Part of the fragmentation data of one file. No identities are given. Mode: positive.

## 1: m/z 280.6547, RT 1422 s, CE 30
# Mass;abundance [%]
55.0540;13
56.9645;26
69.0696;25
81.0696;17
83.0853;19
86.0962;31
95.0853;19
97.1009;14
104.1067;71
112.9908;23
131.0013;26
150.0372;13
158.0390;16
169.0452;64
184.0732;100
210.9678;16
228.9784;13
240.0994;29

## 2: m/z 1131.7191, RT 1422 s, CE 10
# Mass;abundance [%]
104.1070;14
184.0733;12
522.3553;100
523.3586;9
536.3713;2
610.3714;41
611.3749;4
713.4714;8
1131.7189;22

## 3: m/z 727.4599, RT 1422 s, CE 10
# Mass;abundance [%]
184.0721;1
337.2729;2
363.2886;1
364.2604;1
390.2762;1
392.2917;2
585.5232;2
586.5272;1
727.4599;100

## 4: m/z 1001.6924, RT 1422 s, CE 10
# Mass;abundance [%]
104.1066;4
480.3440;32
481.3476;2
522.3546;45
523.3575;3
583.4436;5
625.4546;5
1001.6919;100

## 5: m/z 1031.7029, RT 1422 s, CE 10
# Mass;abundance [%]
104.1067;7
184.0730;3
510.3547;30
511.3575;2
522.3547;29
523.3581;3
524.3701;1
536.3707;1
613.4543;6
614.4579;1
625.4541;3
1031.7023;100

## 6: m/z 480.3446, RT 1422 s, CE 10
# Mass;abundance [%]
104.1062;1
480.3445;100

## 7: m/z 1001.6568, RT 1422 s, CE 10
# Mass;abundance [%]
480.3446;3
522.3549;100
523.3582;11

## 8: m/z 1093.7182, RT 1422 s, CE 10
# Mass;abundance [%]
104.1065;4
522.3539;23
523.3566;1
544.3359;2
572.3697;22
573.3724;2
625.4537;6
675.4695;5
1093.7181;100

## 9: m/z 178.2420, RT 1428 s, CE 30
# Mass;abundance [%]
55.9344;22
81.0698;28
91.0541;29
95.0603;50
95.0855;23
105.0698;27
114.9715;37
119.0854;24
127.9797;35
137.0821;77
154.9416;49
172.9522;100

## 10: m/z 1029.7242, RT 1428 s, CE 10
# Mass;abundance [%]
104.1072;20
508.3760;100
509.3796;10
522.3552;34
523.3584;5
611.4761;7
625.4551;5
1029.7233;58

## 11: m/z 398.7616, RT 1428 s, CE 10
# Mass;abundance [%]
184.0732;4
272.1574;1
313.2049;1
317.1787;1
319.1942;34
320.1977;6
337.2049;18
338.2082;3
360.2209;4
361.2243;1
398.7617;100

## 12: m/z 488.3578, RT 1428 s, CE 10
# Mass;abundance [%]
359.2064;4
425.1303;2
443.1410;5
448.1463;9
466.1569;14
471.3313;42
472.3349;9
484.1673;1
488.3577;100

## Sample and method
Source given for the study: Homo sapiens
Project: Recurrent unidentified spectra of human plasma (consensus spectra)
